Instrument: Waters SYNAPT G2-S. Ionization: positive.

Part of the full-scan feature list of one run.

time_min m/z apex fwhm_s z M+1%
1.27 391.1829 3.2e2 27 - -
1.27 194.9533 3.1e2 34 - -
1.27 227.9589 3.1e2 19 - -
1.27 310.8519 2.7e2 26 - -
1.27 327.8561 2.2e2 25 - -
1.31 191.9403 1.3e3 213 - -
1.31 149.9844 7.6e2 126 - -
1.31 264.8714 6.3e2 28 - -
1.31 256.8933 4.9e2 19 - -
1.31 125.0027 4.5e2 30 - -
1.31 203.9384 4.4e2 30 - -
1.31 143.9587 4.3e2 45 - -
1.31 197.8905 4.2e2 47 - -
1.31 183.9226 3.5e2 51 - -
1.31 324.8661 3.3e2 17 - -
1.31 132.9585 2.7e2 32 - -
1.31 201.8866 2.7e2 51 - -
1.31 195.9301 2.7e2 21 - -
1.31 141.9697 2.6e2 25 - -
1.31 322.8693 2.3e2 23 - -
1.31 186.9267 2.0e2 15 - -
1.31 74.9372 1.7e2 21 - -
1.34 242.8848 8.1e2 13 - -
1.34 189.9607 3.4e2 13 - -
1.34 278.8977 3.1e2 26 - -
1.34 252.9427 2.7e2 60 - -
1.34 206.9494 2.5e2 32 - -
1.39 139.9816 1.1e3 38 - -
1.39 185.9244 8.3e2 23 - -
1.39 145.9897 6.2e2 100 - -
1.39 127.9668 4.0e2 36 - -
1.39 341.8387 3.8e2 13 - -
1.39 272.8784 3.7e2 43 - -
1.39 160.9662 3.7e2 15 - -
1.39 234.9353 3.7e2 25 - -
1.39 336.8653 3.5e2 29 - -
1.39 161.9690 3.3e2 32 - -
1.39 140.9844 2.8e2 43 - -
1.39 219.9482 2.3e2 13 - -
1.39 295.8863 2.1e2 17 - -
1.39 254.8906 1.5e2 19 - -
1.42 203.9018 4.3e2 6 - -
1.42 187.9160 3.8e2 11 - -
1.42 391.2826 3.5e2 34 - -
1.42 260.8884 3.5e2 34 - -
1.42 170.9910 2.6e2 16 - -
1.42 258.8598 2.4e2 19 - -
1.42 318.2145 2.3e2 12 - -
1.42 179.8803 2.2e2 27 - -
1.42 412.7587 1.9e2 15 - -
1.45 303.8847 5.0e2 36 - -
1.45 248.8632 2.5e2 21 - -
1.45 293.1079 2.4e2 34 - -
1.45 73.9370 2.4e2 16 - -
1.45 118.9435 2.0e2 19 - -
1.45 453.7783 1.7e2 19 - -
1.49 209.9458 9.4e2 10 1 25
1.49 249.9389 4.8e2 60 - -
1.49 303.8779 3.7e2 25 - -
1.49 295.8374 3.2e2 49 - -
1.49 181.9267 3.0e2 47 - -
1.49 214.8932 2.8e2 21 - -
1.49 199.9978 2.4e2 15 - -
1.49 114.9566 2.3e2 27 - -
1.49 254.9475 1.7e2 21 - -
1.52 162.0990 5.4e2 12 - -
1.52 156.9740 4.8e2 16 - -
1.52 229.9279 3.7e2 36 - -
1.52 265.9017 2.9e2 36 - -
1.52 309.9365 2.6e2 19 - -
1.52 184.8845 2.6e2 38 - -
1.52 408.7803 2.2e2 16 - -
1.52 169.9900 2.0e2 21 - -
1.56 310.8452 3.5e2 36 - -
1.56 318.7926 3.4e2 67 - -
1.56 281.8933 3.2e2 23 - -
1.56 143.9983 2.7e2 36 - -
1.56 336.2224 2.4e2 10 - -
1.56 208.8822 2.0e2 19 - -
1.56 143.9734 1.9e2 16 - -
1.56 187.9198 1.8e2 15 - -
1.59 256.8903 4.4e2 21 - -
1.59 291.8650 3.8e2 14 - -
1.59 296.8428 3.0e2 36 - -
1.59 121.9711 2.6e2 56 - -
1.59 258.8542 2.6e2 29 - -
1.59 258.9010 2.5e2 23 - -
1.59 136.0352 2.3e2 72 - -
1.59 255.8556 2.2e2 30 - -
1.59 303.8524 2.2e2 38 - -
1.59 275.8730 1.9e2 21 - -
1.59 150.0261 1.8e2 27 - -
1.59 55.9345 1.7e2 38 - -
1.59 273.8722 1.7e2 12 - -
1.59 182.9144 1.6e2 17 - -
1.63 176.9730 5.7e2 13 - -
1.63 192.9400 4.6e2 83 - -
1.63 236.8770 4.5e2 21 - -
1.63 309.2017 3.3e2 53 - -
1.63 208.9124 2.8e2 79 - -
1.63 254.8676 2.8e2 25 - -
1.63 261.8559 2.7e2 13 - -
1.63 261.8899 2.7e2 14 - -
1.63 384.8402 2.5e2 28 - -
1.63 257.8971 2.5e2 25 - -
1.63 131.9514 2.2e2 30 - -
1.63 430.1592 2.0e2 23 - -
1.63 210.9309 1.9e2 19 - -
1.66 311.8524 4.4e2 17 - -
1.66 258.8664 3.8e2 17 - -
1.66 284.8913 3.3e2 13 - -
1.66 293.8542 3.0e2 23 - -
1.66 138.9725 2.7e2 62 - -
1.66 190.9449 2.5e2 23 - -
1.69 305.8576 4.0e2 11 - -
1.69 189.9368 3.3e2 40 - -
1.69 277.8999 2.8e2 29 - -
1.69 295.8936 2.7e2 23 - -
1.69 203.9372 2.5e2 62 - -
1.69 111.0232 2.0e2 19 - -
1.69 300.8659 1.8e2 15 - -
1.69 115.9788 1.7e2 36 - -
1.69 261.8948 1.7e2 17 - -
1.74 200.9718 5.8e2 19 - -
1.74 263.8627 4.8e2 53 - -
1.74 185.9218 4.3e2 13 - -
1.74 277.8741 4.0e2 34 - -
1.74 219.9459 3.8e2 27 - -
1.74 278.8966 3.3e2 15 - -
1.74 277.8601 3.1e2 32 - -
1.74 190.9513 3.0e2 24 - -
1.74 217.9560 2.6e2 25 - -
1.74 248.8585 2.5e2 28 - -
1.74 172.1527 2.1e2 15 - -
1.74 194.9291 1.5e2 15 - -
1.77 270.8866 5.5e2 53 - -
1.77 121.9676 2.8e2 26 - -
1.77 222.1114 2.8e2 32 - -
1.77 144.9664 2.5e2 47 - -
1.77 199.9897 2.5e2 32 - -
1.77 201.8656 2.5e2 36 - -
1.77 243.8860 2.3e2 17 - -
1.77 223.9183 2.0e2 34 - -
1.77 253.8371 2.0e2 27 - -
1.77 279.8645 1.9e2 14 - -
1.77 303.8623 1.7e2 9 - -
1.77 324.8662 1.4e2 13 - -
1.81 211.9299 4.0e2 28 - -
1.81 144.9824 3.3e2 54 - -
1.81 188.0018 3.0e2 47 - -
1.81 212.9636 2.9e2 38 - -
1.81 295.8967 1.9e2 38 - -
1.84 246.8617 1.8e3 183 - -
1.84 158.9623 7.5e2 27 - -
1.84 413.2658 5.2e2 19 - -
1.84 181.9862 3.2e2 58 - -
1.84 230.8675 3.2e2 27 - -
1.84 138.9661 3.1e2 15 - -
1.84 132.0038 2.9e2 43 - -
1.84 268.9104 2.6e2 19 - -
1.84 210.9338 2.6e2 47 - -
1.84 193.1307 2.5e2 143 - -
1.84 313.9032 2.3e2 23 - -
1.84 214.9123 1.8e2 27 - -
1.84 160.9648 1.7e2 19 - -
1.84 102.9701 1.7e2 36 - -
1.88 302.0774 4.3e2 91 - -
1.88 183.9280 3.2e2 19 - -
1.88 195.9286 3.1e2 30 - -
1.88 160.9161 2.6e2 32 - -
1.88 183.0947 2.4e2 32 - -
1.88 88.9322 1.7e2 23 - -
1.91 334.8720 5.2e2 128 - -
1.91 158.0043 4.1e2 12 - -
1.91 209.9272 3.3e2 36 - -
1.91 313.8473 3.2e2 88 - -
1.91 310.8524 2.7e2 30 - -
1.91 408.7914 2.7e2 19 - -
1.91 153.9575 2.5e2 34 - -
1.91 199.9372 1.9e2 15 - -
1.91 297.8723 1.8e2 21 - -
1.91 185.8964 1.8e2 22 - -
1.91 138.9861 1.7e2 15 - -
1.91 188.9880 1.7e2 21 - -
1.95 115.9641 6.4e2 40 - -
1.95 219.9343 4.8e2 15 - -
1.95 235.1684 2.3e2 25 - -
1.95 114.9480 2.0e2 13 - -
1.95 301.8606 1.7e2 47 - -
1.95 414.7450 1.6e2 12 - -
1.98 259.8889 5.1e2 17 - -
1.98 287.8865 3.8e2 36 - -
1.98 256.8913 3.7e2 19 - -
1.98 177.9795 3.6e2 30 - -
1.98 192.9466 3.2e2 27 - -
1.98 234.9500 3.0e2 54 - -
1.98 186.9568 2.7e2 28 - -
1.98 253.8551 2.7e2 30 - -
1.98 203.9056 2.6e2 60 - -
1.98 102.9479 2.4e2 60 - -
